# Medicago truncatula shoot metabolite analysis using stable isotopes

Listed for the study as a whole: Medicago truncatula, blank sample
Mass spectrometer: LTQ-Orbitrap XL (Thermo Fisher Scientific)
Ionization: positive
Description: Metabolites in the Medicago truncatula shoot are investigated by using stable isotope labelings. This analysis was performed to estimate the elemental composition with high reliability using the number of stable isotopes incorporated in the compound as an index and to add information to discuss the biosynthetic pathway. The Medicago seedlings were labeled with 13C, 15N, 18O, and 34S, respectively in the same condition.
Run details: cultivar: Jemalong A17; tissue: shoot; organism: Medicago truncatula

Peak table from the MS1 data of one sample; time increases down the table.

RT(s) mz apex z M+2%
432 321.116 2.6e5 - -
432 350.176 2.6e5 - -
432 228.108 2.6e5 - -
432 194.074 2.4e5 - -
432 196.081 2.1e5 - -
432 329.143 1.7e5 - -
432 346.120 1.7e5 - -
432 347.124 1.7e5 - -
432 268.070 1.6e5 - -
432 235.093 1.4e5 - -
434 325.191 6.7e5 - -
434 247.141 6.6e5 - -
434 168.077 6.5e5 - -
434 291.210 6.4e5 - -
434 230.114 6.3e5 - -
434 142.098 6.3e5 - -
434 316.161 6.1e5 1 -
434 141.094 5.9e5 - -
434 191.067 5.6e5 - -
434 309.168 5.4e5 - -
434 358.104 4.7e5 - -
434 356.098 4.6e5 - -
434 324.188 4.5e5 - -
434 212.114 4.2e5 - -
434 201.107 4.1e5 - -
434 156.077 4.0e5 - -
434 198.071 3.9e5 - -
434 246.137 3.8e5 - -
434 299.134 3.8e5 - -
434 192.070 3.7e5 - -
434 662.215 3.7e5 - -
434 150.078 3.7e5 - -
434 307.161 3.7e5 - -
434 260.095 3.6e5 - -
434 229.111 3.6e5 - -
434 226.085 3.5e5 - -
434 327.198 3.5e5 - -
434 137.081 3.5e5 - -
434 200.103 3.5e5 - -
434 167.074 3.4e5 - -
434 350.158 3.4e5 - -
434 140.091 3.4e5 - -
434 225.082 3.3e5 - -
434 266.115 3.2e5 - -
434 298.234 3.0e5 - -
434 290.207 3.0e5 - -
434 266.109 2.9e5 - -
434 297.231 2.9e5 - -
434 331.150 2.8e5 - -
434 223.089 2.8e5 - -
434 167.093 2.8e5 - -
434 156.098 2.8e5 - -
434 310.171 2.8e5 - -
434 306.149 2.7e5 - -
434 299.237 2.7e5 - -
434 323.184 2.7e5 - -
434 222.085 2.6e5 - -
434 106.077 2.5e5 - -
434 137.063 2.2e5 - -
434 149.063 2.1e5 - -
434 306.158 2.1e5 - -
434 294.128 2.1e5 - -
434 300.241 2.0e5 - -
434 252.096 2.0e5 - -
434 105.073 1.9e5 - -
434 253.099 1.9e5 - -
434 124.087 1.8e5 - -
434 348.151 1.8e5 - -
434 451.250 1.8e5 - -
434 216.127 1.8e5 - -
434 453.152 1.8e5 - -
434 250.151 1.7e5 - -
434 269.073 1.7e5 - -
434 454.155 1.6e5 - -
434 259.092 1.6e5 - -
434 211.110 1.6e5 - -
434 138.066 1.6e5 - -
434 322.181 1.6e5 - -
434 145.099 1.5e5 - -
434 154.070 1.5e5 - -
434 210.107 1.5e5 - -
434 452.149 1.5e5 - -
434 337.090 1.5e5 - -
434 305.136 1.4e5 - -
434 476.229 1.4e5 - -
434 124.039 1.4e5 - -
434 677.161 1.4e5 - -
434 221.082 1.3e5 - -
434 166.071 1.2e5 - -
434 123.084 1.2e5 - -
435 217.130 5.0e5 - -
435 197.067 3.7e5 - -
435 139.072 3.6e5 - -
435 351.161 3.2e5 - -
435 180.096 3.1e5 - -
435 181.100 2.9e5 - -
435 155.074 2.9e5 - -
435 150.067 2.9e5 - -
435 182.081 2.7e5 - -
435 224.153 2.6e5 - -
435 196.064 2.6e5 - -
435 352.165 2.3e5 - -
435 349.155 2.3e5 - -
435 225.157 2.3e5 - -
435 102.091 2.1e5 - -
435 219.137 2.0e5 - -
435 223.150 2.0e5 - -
435 345.080 1.9e5 - -
435 279.157 1.6e5 - -
435 294.177 1.5e5 - -
435 295.180 1.5e5 - -
435 296.184 1.3e5 - -
435 278.154 1.3e5 - -
436 149.103 5.3e5 - -
436 278.209 4.4e5 - -
436 135.103 4.4e5 - -
436 135.114 3.6e5 - -
436 196.147 2.3e5 - -
436 197.150 2.2e5 - -
436 294.204 2.1e5 - -
436 295.207 1.9e5 - -
436 195.144 1.9e5 - -
436 293.201 1.8e5 - -
436 280.216 1.5e5 - -
436 361.183 1.5e5 - -
436 359.176 1.5e5 - -
436 315.612 1.2e5 - -
438 136.107 6.0e5 - -
438 130.086 5.0e5 1 15
438 134.100 2.8e5 - -
438 133.096 1.2e5 - -
439 195.088 6.6e5 - -
439 211.097 1.6e5 - -
441 171.149 5.1e5 - -
441 119.090 2.8e5 - -
441 102.055 2.0e5 - -
442 152.071 1.9e5 - -
447 338.155 6.4e5 1 3
447 345.178 2.9e5 - -
447 344.175 2.6e5 - -
447 343.171 1.7e5 - -
447 346.181 1.6e5 - -
450 135.068 2.1e5 - -
450 260.144 1.4e5 - -
454 263.154 1.5e5 - -
454 208.191 1.3e5 - -
455 317.122 4.1e5 - -
457 316.118 3.4e5 - -
457 318.125 2.6e5 - -
457 315.115 1.9e5 - -
465 235.181 1.6e5 - -
487 136.071 4.5e5 - -
493 123.103 4.5e5 - -
500 123.103 5.8e5 - -
500 315.228 1.5e5 1 -
500 223.089 1.4e5 1 -
506 144.102 5.7e5 - -
510 123.103 5.0e5 - -
522 125.986 3.0e5 - -
532 137.074 6.3e5 - -
532 158.118 5.5e5 - -
532 171.149 3.8e5 - -
535 125.986 3.1e5 - -
541 171.149 3.9e5 - -
541 125.986 3.5e5 - -
552 171.149 4.3e5 - -
554 125.986 3.7e5 1 -
556 137.074 6.3e5 - -
559 171.992 1.2e5 - -
559 437.346 1.2e5 1 -
574 436.343 3.7e5 - -
574 320.201 1.8e5 1 -
576 319.198 1.5e5 - -
578 155.075 2.7e5 - -
578 154.072 2.0e5 - -
581 141.079 1.3e5 - -
583 137.074 5.9e5 - -
587 125.986 3.3e5 - -
614 153.128 1.4e5 - -
619 130.098 2.9e5 1 9
619 130.965 1.7e5 - -
619 102.970 1.2e5 - -
619 148.976 1.2e5 - -
623 155.075 2.8e5 - -
623 154.072 2.3e5 - -
623 155.094 2.1e5 - -
623 150.078 1.9e5 - -
623 141.078 1.6e5 - -
623 156.098 1.4e5 - -
623 154.091 1.4e5 - -
625 303.203 6.2e5 1 -
625 139.072 5.7e5 - -
625 357.101 5.2e5 - -
625 307.152 4.7e5 - -
625 151.062 4.6e5 - -
625 151.109 4.5e5 - -
625 150.106 3.7e5 - -
625 147.096 3.4e5 - -
625 356.098 3.3e5 - -
625 358.104 3.2e5 - -
